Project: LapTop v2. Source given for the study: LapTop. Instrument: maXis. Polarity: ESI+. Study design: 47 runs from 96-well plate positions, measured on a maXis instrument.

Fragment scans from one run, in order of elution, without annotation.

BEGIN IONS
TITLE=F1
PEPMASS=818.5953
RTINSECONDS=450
816.5101 100
815.5583 71
816.5643 70
655.6135 67
654.6042 61
453.3310 60
815.5151 55
814.5892 51
337.1228 46
815.7144 46
816.0268 46
785.7571 45
814.5210 43
340.2994 43
158.9671 40
316.2786 40
436.2736 40
549.3670 40
534.3511 40
349.1986 39
365.3096 39
133.9843 38
141.0754 38
240.1721 38
404.2576 38
482.9138 38
763.5013 38
777.9725 38
217.0638 37
413.2787 37
546.4299 37
147.1144 37
471.3382 37
560.3936 37
794.5255 37
123.0421 36
END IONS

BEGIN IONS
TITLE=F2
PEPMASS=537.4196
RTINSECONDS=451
535.3906 100
535.3586 97
161.1080 45
201.0210 38
518.4248 36
121.1044 34
123.0422 34
133.1003 32
150.0913 31
171.1204 30
295.2074 30
369.2467 30
533.0791 30
470.3721 30
365.1997 29
249.1518 28
524.0862 28
161.0020 28
308.2217 28
471.2998 28
211.0794 27
214.8927 27
496.3788 27
533.3821 27
534.4252 27
125.0933 26
165.1258 26
282.1631 26
285.1270 26
307.1160 26
409.0942 26
293.1746 26
327.2792 26
465.3139 26
519.3534 26
105.0703 25
END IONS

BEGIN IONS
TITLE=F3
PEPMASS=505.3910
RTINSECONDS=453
223.1295 100
339.0720 97
151.1169 95
124.0789 92
249.1130 89
359.4274 84
84.0996 83
503.4587 81
101.0731 80
118.0816 80
184.8928 78
438.3365 78
469.8892 77
151.0038 75
503.3293 75
427.3354 73
453.0589 72
311.8245 70
344.7307 70
323.2448 69
469.3548 69
502.3091 69
113.0539 67
281.1818 67
365.2876 66
419.4229 64
121.0647 62
310.7124 62
249.0199 61
295.2552 61
440.2788 61
176.1117 59
192.1056 59
219.1020 59
323.1232 59
441.3024 59
END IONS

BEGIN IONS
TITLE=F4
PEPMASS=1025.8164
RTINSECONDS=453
505.3506 100
1022.6284 79
1023.7521 76
363.1161 71
329.2358 68
1023.5659 62
223.0937 61
281.7089 61
163.1133 59
380.1358 59
561.3755 59
1023.1828 59
1023.7313 58
125.0611 57
451.3379 57
546.3920 57
146.8348 56
497.2446 56
547.3831 56
687.4200 56
187.1139 54
644.5392 54
651.3929 54
529.2202 53
601.4141 53
730.4720 52
731.4744 52
765.4830 52
825.5245 52
99.9725 51
384.2255 51
401.2529 51
311.1612 50
515.4182 50
697.4616 50
196.0616 49
END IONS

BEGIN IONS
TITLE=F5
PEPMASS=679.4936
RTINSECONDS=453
677.4852 100
677.4540 93
211.0951 59
677.4742 55
423.1925 50
133.0964 46
424.2163 41
676.4252 39
161.1013 37
675.4523 37
214.1209 34
299.1978 34
506.3614 34
676.4626 34
343.2334 34
617.3925 34
172.1207 33
307.1857 33
391.2895 31
485.3601 31
602.0385 31
193.1212 30
212.1033 30
573.3067 30
147.1273 29
171.1038 29
251.0953 29
421.2249 29
493.3441 29
150.9061 29
365.1591 29
465.2581 29
505.2657 29
576.7094 29
677.9482 29
277.1847 28
END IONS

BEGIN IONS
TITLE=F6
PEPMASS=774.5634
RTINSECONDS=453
772.4744 100
397.3207 96
771.5289 91
525.3206 78
772.5059 73
449.2507 65
393.2903 53
459.3560 52
573.2969 52
657.4313 52
295.2245 49
173.1514 48
499.2893 48
487.3391 47
185.0794 47
243.1678 47
530.6942 47
771.4659 47
249.1134 46
141.0567 45
317.1317 45
565.4281 45
737.4918 45
740.9304 45
549.4077 44
585.4335 44
754.5189 44
128.8554 43
398.3225 43
429.2827 43
473.2823 43
141.1252 42
226.9837 42
303.2391 42
352.1807 41
211.2094 41
END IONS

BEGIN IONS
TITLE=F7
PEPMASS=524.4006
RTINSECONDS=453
521.3748 100
522.4009 67
264.1203 61
407.3063 58
507.4091 56
483.3382 53
449.3369 50
522.4641 44
147.0759 42
249.1078 40
142.9363 38
346.2314 38
517.2844 38
152.0883 37
321.8734 37
223.1591 36
440.4081 36
179.0611 35
203.0635 35
389.8550 35
316.9228 34
337.9268 34
497.5491 34
204.1883 33
215.1784 33
489.8214 33
142.9548 33
111.0437 32
142.8407 32
252.1520 32
379.3182 32
END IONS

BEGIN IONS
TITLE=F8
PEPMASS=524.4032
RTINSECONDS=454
521.3734 100
522.3851 98
377.2645 40
142.9348 36
182.0941 34
209.0791 34
483.3519 32
253.1421 30
388.8780 29
521.4447 28
296.2504 26
495.3072 26
162.9838 25
209.1094 25
375.1627 25
284.0904 24
143.9504 24
420.3275 24
271.1593 23
431.0397 23
153.0905 23
171.0983 23
102.8743 22
313.2695 22
267.2213 22
420.4294 22
207.0998 21
END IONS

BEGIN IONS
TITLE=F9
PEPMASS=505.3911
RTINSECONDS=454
503.3454 100
457.3233 97
448.3603 75
363.1013 74
156.0746 72
379.3608 71
123.1194 68
232.8088 67
145.1003 66
245.0880 66
225.1151 64
149.0990 62
251.1048 59
359.2466 58
465.4384 58
247.2032 57
435.3607 57
107.0445 55
248.1178 55
402.9636 55
488.3570 55
153.1569 53
475.3449 53
122.0582 51
195.0938 51
207.0998 51
321.1353 51
433.3217 51
452.9659 51
502.3741 51
134.1041 50
149.1281 50
185.8865 50
392.2420 50
502.4180 50
340.1567 49
END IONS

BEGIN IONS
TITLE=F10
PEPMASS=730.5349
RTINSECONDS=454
728.9957 100
728.4976 69
727.5550 35
728.5732 26
661.3599 22
665.4875 21
726.9517 16
727.4976 14
505.3449 12
219.0962 12
726.5661 12
288.9880 12
353.3086 11
355.2549 11
223.0997 11
506.3347 11
726.9971 11
661.4365 10
252.8725 10
405.2542 10
249.1769 10
510.2979 10
665.5266 10
545.4176 10
720.5737 10
728.0675 10
184.0824 9
717.2307 9
261.0743 9
325.1855 9
694.9012 9
726.4924 9
END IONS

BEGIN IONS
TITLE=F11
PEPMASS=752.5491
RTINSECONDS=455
749.4061 100
749.5004 82
750.4153 67
750.5018 43
748.5255 25
751.0372 22
423.3194 19
353.3038 19
739.2589 18
421.2352 18
735.5635 17
469.3161 16
489.7466 16
105.0672 16
383.3490 16
153.0979 16
213.1298 16
253.1477 15
500.2674 15
241.1101 15
391.2187 15
425.3427 15
750.9564 15
215.1785 14
587.1766 14
749.7852 14
167.1096 14
173.0926 14
267.1525 14
321.2387 14
461.4528 14
465.3311 14
617.3385 14
647.2987 14
233.0910 14
513.1949 14
END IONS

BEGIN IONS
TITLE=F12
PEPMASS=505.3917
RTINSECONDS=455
503.3472 100
489.3818 87
157.1050 86
103.0702 83
131.0999 76
161.1284 70
219.8623 70
195.1078 68
419.9899 68
216.1394 65
280.8687 63
370.2832 63
415.3241 62
163.0779 61
174.1828 61
377.2996 59
480.5709 59
500.2500 59
167.1123 58
290.9760 58
310.7477 56
334.2379 56
280.1161 55
313.2761 55
467.3326 55
491.2973 55
159.8612 54
254.2565 54
314.2701 54
457.3298 54
108.0840 52
208.0024 52
225.1003 52
271.2086 52
313.0445 52
427.1926 52
END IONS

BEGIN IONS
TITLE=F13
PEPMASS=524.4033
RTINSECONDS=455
142.9388 100
521.3723 74
522.3954 51
522.3257 36
485.3590 32
493.0707 30
111.0815 26
128.0734 26
161.9447 26
271.1660 25
307.2766 25
516.8055 25
184.1150 24
195.0273 24
428.2290 24
220.1160 24
519.0774 24
205.1899 23
163.0880 23
267.2703 23
522.7625 23
135.1263 22
203.1328 22
239.1474 22
522.5949 22
END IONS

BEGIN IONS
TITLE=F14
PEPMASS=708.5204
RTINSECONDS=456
705.3833 100
706.3828 50
705.4828 31
706.4590 12
249.1080 7
704.5002 7
305.1386 7
603.3833 6
704.4370 6
700.4537 6
308.1486 6
241.1134 5
368.8191 5
233.1125 5
701.8754 5
704.5878 5
375.1996 5
705.5978 5
304.2791 5
491.3369 5
641.3480 5
227.1397 5
554.8441 5
676.6550 5
211.0969 5
278.0033 5
329.1747 5
365.1312 5
395.2332 5
671.9044 5
109.1015 5
185.9815 5
426.3799 5
427.3653 5
493.3430 5
508.3686 5
END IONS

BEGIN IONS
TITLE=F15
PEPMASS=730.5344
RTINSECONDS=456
728.4938 100
729.0013 87
661.3578 31
727.4995 18
727.5549 14
603.4461 12
647.4652 12
726.4641 11
662.3539 11
661.4161 11
227.1311 10
364.1740 10
665.5115 9
728.2976 9
666.4951 9
728.6545 9
673.4517 9
726.9941 9
211.0853 8
429.2592 8
663.3734 8
727.4005 8
726.5081 8
697.5673 7
568.2646 7
107.0466 7
283.1707 7
551.3040 7
664.0462 7
727.6156 7
317.1710 7
52.0649 7
157.0800 7
524.4327 7
380.2835 7
540.3889 7
END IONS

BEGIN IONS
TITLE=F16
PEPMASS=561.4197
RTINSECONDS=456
559.3967 100
233.1141 48
558.4059 43
524.8608 38
493.3446 35
197.0710 31
109.1098 29
205.1187 28
249.1488 28
249.1106 27
471.2440 27
152.0909 27
302.1876 27
285.1574 26
95.1005 26
161.0627 25
303.1252 25
517.4160 25
133.0654 25
250.1417 25
183.1019 24
521.3452 24
313.2828 24
386.2124 24
207.0971 23
263.1627 23
322.1591 23
429.3202 23
223.0999 23
235.1206 23
503.3370 23
533.4009 23
559.8533 23
447.3146 22
261.1435 22
305.1887 22
END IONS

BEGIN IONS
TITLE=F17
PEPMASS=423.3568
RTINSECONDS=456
108.0910 100
90.8725 97
287.2432 95
204.9848 88
261.1002 83
232.1783 80
151.0039 76
174.1329 76
225.1719 75
239.1658 75
177.9427 71
283.2432 71
319.3456 71
95.0831 69
137.0960 69
182.9781 68
281.2421 68
113.8717 66
173.1294 66
321.1443 66
157.1008 63
185.1391 63
215.1815 63
421.2560 63
165.0851 61
200.1509 59
161.0981 58
172.1443 58
407.3629 58
214.1793 56
247.7196 56
251.1712 56
289.9389 56
421.3150 56
105.0694 54
267.8232 54
END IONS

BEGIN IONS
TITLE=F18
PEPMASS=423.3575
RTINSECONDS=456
109.0986 100
190.1757 74
215.1814 70
133.0951 60
189.1295 60
135.1188 59
119.0878 56
156.9877 52
137.0912 51
137.1334 51
145.1051 49
300.9615 49
159.1167 48
132.0853 47
376.3034 47
169.1052 46
160.1231 45
203.9185 45
151.1432 44
252.2247 44
301.2272 43
301.2790 43
143.0856 42
362.8323 41
153.0536 40
189.1651 40
199.0242 40
239.1165 40
325.2429 40
181.0999 39
387.3033 39
421.2202 39
111.0815 38
284.0770 38
299.2632 38
107.0876 37
END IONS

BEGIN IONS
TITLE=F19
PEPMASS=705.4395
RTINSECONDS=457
703.4944 100
585.4321 47
586.4402 23
401.2306 19
702.4821 17
449.2181 12
701.4839 12
375.2079 10
158.9627 10
193.0404 10
227.1245 9
391.2564 8
419.2264 8
701.4324 8
389.2389 8
307.1509 8
703.6121 8
402.2438 8
279.2313 7
625.4232 7
244.9666 7
601.4281 7
119.0517 7
175.9402 7
179.0931 7
463.2616 7
542.4246 7
95.0500 7
151.0381 7
313.2766 7
149.0597 6
251.1300 6
265.1693 6
296.2299 6
130.1635 6
171.1724 6
END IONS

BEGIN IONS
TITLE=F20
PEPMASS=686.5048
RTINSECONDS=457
683.4685 100
603.4495 89
684.4750 46
347.1868 33
391.2345 32
389.2202 32
451.3265 28
392.2066 24
671.6309 24
528.2921 23
649.9221 23
307.8518 23
604.4586 23
295.2450 22
449.3335 22
514.3264 22
559.4229 22
209.0748 21
274.2099 21
223.1294 21
361.2810 21
643.9841 21
337.1101 21
435.2487 21
506.4734 21
627.4662 21
276.1660 20
622.4577 20
683.9677 20
394.3677 20
239.1441 19
661.5168 19
683.3728 19
END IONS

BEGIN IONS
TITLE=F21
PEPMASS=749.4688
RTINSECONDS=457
629.4565 100
747.5190 90
630.4547 50
505.3394 41
745.4990 36
419.2464 35
746.5210 32
493.2372 30
561.3763 29
361.2205 29
645.4482 27
708.9820 27
305.1954 26
631.4821 25
670.4409 24
345.2184 23
185.0794 23
287.1419 23
746.4089 23
148.0809 23
80.9564 22
142.9398 21
173.1554 21
502.3378 21
196.0672 21
692.1154 21
378.2240 20
437.2465 20
229.2031 20
238.1703 20
239.0902 20
302.1425 20
285.7856 20
503.3055 20
560.3377 19
686.9662 19
END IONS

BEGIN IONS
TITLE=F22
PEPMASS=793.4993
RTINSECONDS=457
673.4841 100
791.5352 69
674.4958 46
789.5737 42
790.5287 40
184.0734 31
501.3489 31
387.2473 30
488.2999 28
790.4861 25
423.3197 24
271.1724 24
284.1474 24
287.1823 24
394.2453 24
401.0419 24
421.2739 24
772.5137 24
377.2568 23
537.2950 23
235.8528 22
251.1868 22
353.2713 22
585.4272 22
645.4130 22
465.3140 22
491.3587 22
708.9713 22
337.2291 21
475.3401 21
519.3580 21
600.6050 21
673.5576 21
74.0757 21
256.1783 21
301.1858 21
END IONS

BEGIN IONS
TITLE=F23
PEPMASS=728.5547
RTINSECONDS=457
387.2507 100
647.4728 60
726.4642 49
725.4833 42
388.2510 37
318.1726 36
726.5211 36
675.4912 34
672.4475 33
401.2451 33
585.4096 32
346.1628 31
347.1719 30
124.0767 29
661.3682 29
287.1318 27
724.4598 27
363.2226 27
335.1435 27
487.3029 26
523.2182 26
715.1180 26
195.0633 25
451.3169 25
135.0407 25
479.2332 25
489.3704 25
214.1675 24
483.3655 24
520.1741 24
670.4374 24
709.4801 24
280.2091 24
417.2317 24
239.1810 23
724.9523 23
END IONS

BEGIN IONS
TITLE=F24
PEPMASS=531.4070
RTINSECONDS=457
529.4031 100
463.3186 85
529.3534 67
279.1482 59
467.2850 55
307.2241 54
319.1997 49
526.2418 48
368.3722 47
265.1482 46
487.3820 46
97.0848 45
279.1216 45
162.0636 44
149.1281 43
373.2468 43
416.3052 42
250.7930 41
210.1127 40
123.0841 39
322.6838 39
401.3526 39
145.1003 39
419.3293 39
434.3324 39
110.1049 38
253.2522 38
380.8885 38
461.3034 38
467.2463 38
151.0698 37
219.0958 37
528.4224 37
241.1781 36
297.2301 36
315.1589 36
END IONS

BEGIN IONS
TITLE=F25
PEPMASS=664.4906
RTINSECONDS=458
661.3574 100
662.3550 59
662.4597 34
661.4651 32
541.4263 16
415.2816 15
479.2593 13
225.1162 12
662.9523 12
211.0933 12
296.7880 11
619.4280 11
379.2408 11
649.3899 10
378.2114 10
506.3973 10
645.4312 10
321.1389 10
325.1174 10
534.1448 10
661.9547 10
318.1702 9
531.3588 9
236.1400 9
468.2957 9
634.9277 9
354.2362 9
599.3970 9
421.2372 9
520.2103 9
END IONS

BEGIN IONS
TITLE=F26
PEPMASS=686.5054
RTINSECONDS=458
683.4804 100
684.4565 87
603.4478 44
223.1354 33
684.5371 32
385.2495 32
684.9549 31
627.1997 30
684.9173 27
682.4490 26
299.2580 26
667.5297 25
569.3692 25
682.9630 24
173.1005 24
214.1413 24
348.1916 24
409.3316 24
415.2921 23
668.1001 23
175.0840 23
263.1024 23
359.2202 22
393.2272 22
277.2113 22
539.4154 22
628.4442 22
152.1079 22
182.0887 22
376.2532 22
644.4938 22
155.1766 21
244.9479 21
611.3645 21
625.4977 21
661.7571 21
END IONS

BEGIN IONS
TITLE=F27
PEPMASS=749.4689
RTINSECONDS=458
629.4547 100
747.4749 71
746.5127 49
283.1143 34
239.0812 32
387.2479 31
745.5178 29
163.1133 26
692.5129 26
746.1903 24
563.8736 23
663.4984 23
285.1841 22
562.7173 22
447.3021 21
191.0899 21
528.2600 21
290.1385 20
453.2580 20
688.4247 20
158.9622 20
181.1291 20
599.4651 20
659.4163 20
171.1035 20
195.0621 20
310.6669 20
407.3024 20
493.3028 20
195.1163 19
240.0922 19
435.1823 19
704.4890 19
289.8913 19
551.3596 19
630.4578 19
END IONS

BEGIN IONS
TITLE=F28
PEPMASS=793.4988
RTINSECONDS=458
673.4828 100
791.5695 48
705.3932 29
387.2492 28
525.3481 25
674.4899 25
184.0707 24
728.4852 22
791.5193 21
197.0848 21
351.2016 21
391.2039 21
245.1565 20
284.1205 20
789.5203 20
117.0682 20
252.8915 20
736.7739 20
790.5135 20
371.2210 19
388.2679 19
535.3430 19
753.7600 19
111.0820 19
146.0167 19
150.1010 19
227.1301 19
236.1614 19
240.8230 19
449.3054 19
723.5518 19
790.5671 19
233.1153 19
458.2844 19
483.3164 19
719.0159 19
END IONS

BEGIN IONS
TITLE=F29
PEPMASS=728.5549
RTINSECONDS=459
725.5076 100
647.4595 85
726.5714 81
670.4420 74
470.2514 63
401.2290 60
726.5322 60
523.2224 59
194.9966 55
666.4307 55
726.9936 54
238.0844 51
346.1648 51
664.9288 51
228.1224 50
483.3721 49
726.4467 49
725.4923 48
429.2539 47
724.4788 46
538.3792 44
698.4232 43
137.0167 43
348.8190 43
463.2615 43
145.0955 42
684.6232 42
357.1953 41
427.7309 41
428.2863 41
706.1698 41
207.1771 40
375.2227 40
107.0836 39
183.0748 39
333.2458 39
END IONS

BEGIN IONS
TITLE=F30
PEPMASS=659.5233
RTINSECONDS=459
656.4607 100
317.1730 99
362.2390 98
657.4499 97
142.9382 79
361.2296 74
335.1811 69
298.0947 68
375.1902 67
347.1682 65
131.8500 64
193.0826 61
333.1574 61
188.1190 60
217.1080 59
389.2130 59
261.0743 58
315.1705 57
387.2544 57
149.1038 56
146.1008 55
438.3532 55
148.0881 54
159.1202 54
351.2111 54
209.0964 53
347.2180 53
72.9181 52
179.1543 52
362.2622 52
119.0864 51
159.0525 51
280.0926 51
361.1902 51
197.1044 48
247.1313 48
END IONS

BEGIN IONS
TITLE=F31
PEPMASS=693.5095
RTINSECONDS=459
691.4669 100
691.5009 96
505.3458 80
437.2149 60
506.3542 56
691.4843 48
211.0931 47
690.4685 33
249.1089 28
664.4664 28
125.0950 25
664.4343 23
228.1290 22
689.5019 21
227.1324 21
438.2111 20
218.0878 19
141.0851 17
354.1727 17
187.1603 17
643.4394 17
676.0859 17
207.0999 16
325.1713 16
401.2687 16
131.0840 16
155.1024 16
221.0817 16
239.1196 16
251.1165 16
347.2168 16
399.2559 16
601.3852 16
677.2239 16
691.7860 16
107.0862 15
END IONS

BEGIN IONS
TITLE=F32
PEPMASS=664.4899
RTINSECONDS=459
661.4561 100
662.4372 70
335.1836 37
479.3030 30
661.3550 28
373.2315 26
647.4511 25
211.0948 24
582.3010 24
311.3052 23
627.3842 23
520.6732 23
157.0999 23
647.4102 22
607.9130 22
333.1951 22
405.3063 22
124.0922 21
139.1150 21
631.4532 21
661.9517 21
462.1410 21
491.3279 21
662.9374 21
461.1668 20
661.8085 20
462.2751 20
506.3988 20
140.1348 20
235.1724 20
343.2225 20
662.3624 20
END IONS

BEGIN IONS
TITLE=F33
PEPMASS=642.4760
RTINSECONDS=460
317.1699 100
639.4320 26
320.1640 25
640.4345 17
639.8982 16
302.2083 15
315.1527 15
639.3896 15
167.1096 14
527.3739 14
507.3690 14
129.9843 13
477.3113 13
209.1424 12
639.4778 12
584.3873 11
267.2051 11
493.4327 11
584.8566 10
280.1553 10
141.0945 10
215.1056 10
275.1591 10
370.3175 10
455.8018 10
475.2627 10
554.0807 10
640.3326 10
137.1309 10
139.1150 10
303.9045 10
END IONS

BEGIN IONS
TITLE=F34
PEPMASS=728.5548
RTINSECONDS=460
725.4435 100
725.4991 99
725.4792 98
275.1195 86
726.5143 81
725.4629 78
401.2247 74
525.2890 70
368.7426 67
464.7138 60
357.0902 57
724.4948 57
417.2291 56
725.5954 56
643.4041 56
317.1744 55
378.7260 55
385.9192 55
670.4462 55
244.1705 54
453.2686 52
643.4372 52
664.9334 52
441.2141 51
724.4521 51
417.2857 50
471.2615 50
705.5125 50
333.1697 49
642.4219 49
218.1231 48
305.2441 48
387.3190 48
525.3574 48
459.3793 47
725.8433 47
END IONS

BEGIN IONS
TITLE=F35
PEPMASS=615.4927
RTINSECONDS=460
121.0957 100
612.4418 97
361.2044 94
613.4039 63
263.1316 62
149.0966 60
231.0554 59
303.1757 55
613.3651 53
373.1896 50
183.1045 48
315.1510 48
562.4015 48
147.1197 46
315.2084 46
427.3619 45
611.9204 45
227.1156 43
242.1240 43
301.1928 43
306.1655 43
343.1525 43
95.0830 42
211.0927 42
343.2188 42
161.1005 41
98.1064 40
505.3330 40
249.1142 39
274.1375 39
473.3745 39
253.1731 38
333.1479 38
163.1489 37
322.2447 37
357.1842 37
END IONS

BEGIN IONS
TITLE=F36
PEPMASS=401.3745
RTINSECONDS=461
107.0862 100
229.1583 81
161.0913 69
157.1033 62
175.1121 61
365.3193 61
383.3338 58
119.0893 56
159.1211 56
133.1027 52
109.1023 48
121.0997 43
199.1497 42
209.1356 41
105.0714 39
144.0891 37
145.0670 36
161.1257 36
169.1014 36
211.1406 36
121.0650 34
239.1764 34
201.1587 33
366.3224 33
384.3256 33
146.0984 33
95.0839 32
149.1286 31
184.1218 31
149.0990 30
143.0904 30
163.1133 29
171.1121 29
247.2472 26
158.1084 25
171.1516 25
END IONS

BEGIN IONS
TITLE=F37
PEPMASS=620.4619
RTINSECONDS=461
617.4363 100
618.4303 54
617.3354 26
221.0786 25
397.3811 23
464.3493 22
349.2685 22
415.2898 22
551.3729 22
365.2926 21
616.4380 21
197.2440 19
479.3289 19
333.1878 18
617.5602 18
260.1883 18
289.3499 18
498.5501 17
616.9169 17
608.9919 17
618.9105 17
123.0425 17
263.1992 17
488.0582 16
207.1008 16
251.1804 16
386.7829 16
483.2771 16
493.3398 16
577.4452 16
292.1676 15
296.2915 15
546.3951 15
END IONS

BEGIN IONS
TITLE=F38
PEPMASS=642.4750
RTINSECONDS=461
317.1721 100
640.4567 27
639.4534 27
477.3254 22
267.1563 20
275.2052 18
319.1932 17
320.1540 15
349.2777 13
351.2745 13
638.4280 13
573.3709 13
347.2199 13
317.9291 13
417.2207 13
584.3902 13
474.2790 13
314.9259 12
191.0762 12
586.4077 12
639.9885 12
486.3947 12
225.2046 12
638.9727 12
323.1662 11
350.2875 11
203.1099 11
301.1409 11
328.8427 11
355.2599 11
125.0918 11
278.1397 11
529.3666 11
129.9865 11
319.2423 11
348.2138 11
END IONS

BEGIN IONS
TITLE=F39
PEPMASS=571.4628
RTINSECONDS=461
317.1802 100
569.4243 79
229.1188 46
233.1087 39
107.0506 35
263.1541 29
569.4907 29
217.0816 28
351.2916 27
159.0801 27
345.1777 27
374.2809 27
225.1598 26
361.2734 26
213.0108 26
319.1908 26
503.4170 26
265.1692 25
383.3404 25
515.3912 25
131.0133 24
135.0430 24
45.9292 24
119.0995 24
541.5189 24
197.1323 23
474.3093 23
114.9883 23
175.0709 23
207.1542 23
532.4319 23
127.0402 22
567.8992 22
273.1506 22
439.3239 22
208.1055 21
END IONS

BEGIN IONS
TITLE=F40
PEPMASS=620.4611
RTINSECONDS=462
617.4301 100
618.4372 75
361.2024 35
363.2511 26
397.3802 23
551.3954 22
351.2614 21
449.3275 19
584.3715 18
585.3669 18
323.1952 17
335.1801 17
138.0547 17
512.8803 17
323.1702 17
209.1915 16
237.2141 16
349.1902 16
617.9137 16
179.1891 16
311.3020 16
534.4489 16
616.1001 16
307.1443 16
489.8617 16
536.3722 16
553.3325 16
379.2800 15
418.9471 15
552.3871 15
600.5082 15
369.1822 15
480.1848 15
279.1452 14
337.1929 14
618.3293 14
END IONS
